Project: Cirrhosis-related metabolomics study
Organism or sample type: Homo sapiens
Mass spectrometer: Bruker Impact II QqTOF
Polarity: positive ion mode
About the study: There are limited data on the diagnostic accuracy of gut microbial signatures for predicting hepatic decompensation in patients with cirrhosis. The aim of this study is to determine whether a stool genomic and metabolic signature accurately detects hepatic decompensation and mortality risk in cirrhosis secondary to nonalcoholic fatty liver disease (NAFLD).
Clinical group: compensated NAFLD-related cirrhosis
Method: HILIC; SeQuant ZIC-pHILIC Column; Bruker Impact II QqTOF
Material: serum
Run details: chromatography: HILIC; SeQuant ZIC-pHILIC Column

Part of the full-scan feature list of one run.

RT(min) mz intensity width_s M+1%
4.31 769.535 1.1e3 27 108
4.31 742.919 1.1e3 36 -
4.31 725.502 1.1e3 36 -
4.31 888.417 1.1e3 30 -
4.31 865.005 1.0e3 57 -
4.31 743.684 1.0e3 21 -
4.31 677.642 1.0e3 44 -
4.31 751.922 9.4e2 15 -
4.36 827.176 2.4e3 51 -
4.36 791.955 2.2e3 71 -
4.36 760.530 2.1e3 107 -
4.36 777.743 2.1e3 56 -
4.36 797.754 2.0e3 54 -
4.36 711.667 2.0e3 47 -
4.36 821.174 2.0e3 57 -
4.36 838.985 1.9e3 51 -
4.36 792.353 1.8e3 95 -
4.36 795.352 1.8e3 83 -
4.36 726.341 1.7e3 65 -
4.36 833.179 1.7e3 59 -
4.36 728.509 1.7e3 153 -
4.36 868.203 1.7e3 24 -
4.36 675.541 1.6e3 12 -
4.36 798.356 1.5e3 92 -
4.36 766.135 1.5e3 110 -
4.36 780.743 1.5e3 113 -
4.36 721.674 1.5e3 71 -
4.36 847.990 1.4e3 33 -
4.36 888.615 1.4e3 38 -
4.36 709.165 1.4e3 92 -
4.36 726.177 1.4e3 109 68
4.36 847.392 1.4e3 68 -
4.36 792.748 1.3e3 39 -
4.36 750.860 1.3e3 35 -
4.36 731.677 1.3e3 24 -
4.36 731.011 1.3e3 27 131
4.36 701.660 1.3e3 12 83
4.36 812.165 1.3e3 54 -
4.36 824.772 1.2e3 59 -
4.36 714.001 1.2e3 109 -
4.36 701.823 1.2e3 30 88
4.36 697.324 1.1e3 91 -
4.36 706.496 1.1e3 21 156
4.36 762.865 1.1e3 21 -
4.36 690.150 1.1e3 21 -
4.36 753.724 1.0e3 32 -
4.36 880.011 1.0e3 33 -
4.36 721.171 9.9e2 32 -
4.36 835.386 9.7e2 53 -
4.41 780.346 2.2e3 134 -
4.41 731.178 1.6e3 59 103
4.41 701.562 1.5e3 24 70
4.41 694.820 1.5e3 65 -
4.41 795.551 1.5e3 79 -
4.41 702.323 1.4e3 91 -
4.41 832.988 1.4e3 21 -
4.41 706.664 1.2e3 56 143
4.41 687.320 1.2e3 29 87
4.41 716.837 1.2e3 15 -
4.41 208.135 1.2e3 27 -
4.41 757.703 1.2e3 47 -
4.41 684.815 1.1e3 24 96
4.41 704.331 1.1e3 41 128
4.41 735.850 1.1e3 60 -
4.41 740.850 1.0e3 83 -
4.46 510.357 2.0e3 35 -
4.46 125.072 1.8e3 154 -
4.46 751.724 1.5e3 101 -
4.46 784.551 1.0e3 38 -
4.46 750.692 9.6e2 15 -
4.51 599.320 1.1e3 41 -
4.56 122.097 1.2e3 61 -
4.56 482.325 1.2e3 35 -
4.56 86.097 1.0e3 47 -
4.56 699.818 8.1e2 23 -
4.56 667.969 6.7e2 17 -
4.61 267.144 1.7e3 29 -
4.61 518.327 1.5e3 44 -
4.61 603.294 1.1e3 29 -
4.61 284.170 1.1e3 15 -
4.61 663.461 1.1e3 47 -
4.61 738.679 9.9e2 15 -
4.61 742.716 9.9e2 17 -
4.66 621.306 2.4e3 32 28
4.66 468.309 1.9e3 44 -
4.66 72.081 1.0e3 35 -
4.66 774.742 7.8e2 32 -
4.66 760.860 7.8e2 12 -
4.66 904.594 7.4e2 26 -
4.66 704.322 6.7e2 23 -
4.66 677.810 6.3e2 23 -
4.71 448.308 1.2e3 35 -
4.71 581.310 6.0e2 17 -
4.75 597.296 1.4e3 38 -
4.75 415.210 1.2e3 41 -
4.75 174.114 1.1e3 15 -
4.75 459.254 8.9e2 20 -
4.75 431.228 8.6e2 15 -
4.80 139.076 1.8e3 29 -
4.80 206.139 1.2e3 47 -
4.80 107.049 7.4e2 15 -
4.85 121.065 2.4e3 23 -
4.85 191.165 1.7e3 160 -
4.85 156.103 1.7e3 26 -
4.85 181.087 1.2e3 41 -
4.85 193.108 1.2e3 17 -
4.90 171.103 2.1e3 53 -
4.90 414.301 1.7e3 50 -
4.90 649.253 1.4e3 64 58
4.90 131.050 8.7e2 12 -
4.90 461.276 8.2e2 17 -
4.90 682.474 8.2e2 15 -
4.90 746.352 7.4e2 29 -
4.95 530.280 2.3e3 23 -
4.95 421.207 1.5e3 20 -
4.95 601.267 1.5e3 20 -
4.95 516.317 1.2e3 29 -
4.95 681.483 1.2e3 41 -
4.95 415.215 9.8e2 26 -
5.00 142.087 2.0e3 18 -
5.00 697.652 1.1e3 38 -
5.00 838.981 9.8e2 18 -
5.00 449.336 9.0e2 18 -
5.00 114.092 7.2e2 35 -
5.04 722.004 1.3e3 29 -
5.04 403.196 1.2e3 23 -
5.04 665.247 1.0e3 38 -
5.04 667.260 9.8e2 29 -
5.04 438.237 8.6e2 15 -
5.04 178.000 7.8e2 12 -
5.09 181.063 2.1e3 12 -
5.09 119.087 9.2e2 21 -
5.09 270.154 9.2e2 15 -
5.14 426.323 1.6e3 47 -
5.14 253.129 1.6e3 15 -
5.14 729.006 1.3e3 50 -
5.14 765.372 1.2e3 12 -
5.14 187.097 9.4e2 38 -
5.14 250.988 9.2e2 35 -
5.14 821.773 8.2e2 41 -
5.14 880.412 6.9e2 20 -
5.19 116.071 2.1e3 67 -
5.19 706.493 1.1e3 23 -
5.19 799.886 8.8e2 12 -
5.24 228.196 2.0e3 58 -
5.24 721.836 1.6e3 53 -
5.24 792.721 9.4e2 18 -
5.24 704.335 8.7e2 23 -
5.24 780.940 8.2e2 15 -
5.29 301.119 2.3e3 50 -
5.29 775.371 1.9e3 41 -
5.29 758.361 1.7e3 59 -
5.29 787.213 1.6e3 32 -
5.29 971.662 1.4e3 26 -
5.29 687.480 1.1e3 44 -
5.29 809.371 1.1e3 29 -
5.29 778.538 1.1e3 15 -
5.29 699.823 1.0e3 38 -
5.29 709.341 9.9e2 32 -
5.34 773.038 2.0e3 35 78
5.34 750.432 1.8e3 15 -
5.34 709.496 1.7e3 44 -
5.34 767.535 1.6e3 38 113
5.34 736.180 1.6e3 44 103
5.34 755.854 1.5e3 41 -
5.34 733.515 1.5e3 33 -
5.34 750.691 1.5e3 44 -
5.34 765.865 1.5e3 50 -
5.34 171.066 1.4e3 12 -
5.34 850.788 1.3e3 18 -
5.34 814.403 1.3e3 35 -
5.34 809.227 1.2e3 41 -
5.34 755.360 1.2e3 38 142
5.34 821.739 1.1e3 30 -
5.34 839.579 1.0e3 38 -
5.34 752.859 1.0e3 18 150
5.34 973.676 1.0e3 24 -
5.34 853.411 1.0e3 35 -
5.34 801.359 8.9e2 26 -
5.39 228.032 2.0e3 12 -
5.39 245.148 2.0e3 12 -
5.39 779.875 1.9e3 41 98
5.39 743.518 1.8e3 41 97
5.39 714.498 1.8e3 44 -
5.39 792.220 1.7e3 18 -
5.39 880.010 1.7e3 32 -
5.39 743.684 1.7e3 44 92
5.39 738.680 1.6e3 38 69
5.39 780.366 1.6e3 41 -
5.39 806.724 1.6e3 27 93
5.39 719.499 1.6e3 41 -
5.39 816.734 1.5e3 44 91
5.39 897.621 1.5e3 32 -
5.39 744.515 1.4e3 41 -
5.39 724.006 1.4e3 65 -
5.39 856.394 1.3e3 47 -
5.39 853.995 1.3e3 24 -
5.39 766.532 1.1e3 32 -
5.39 725.505 1.1e3 33 -
5.39 818.965 1.1e3 24 -
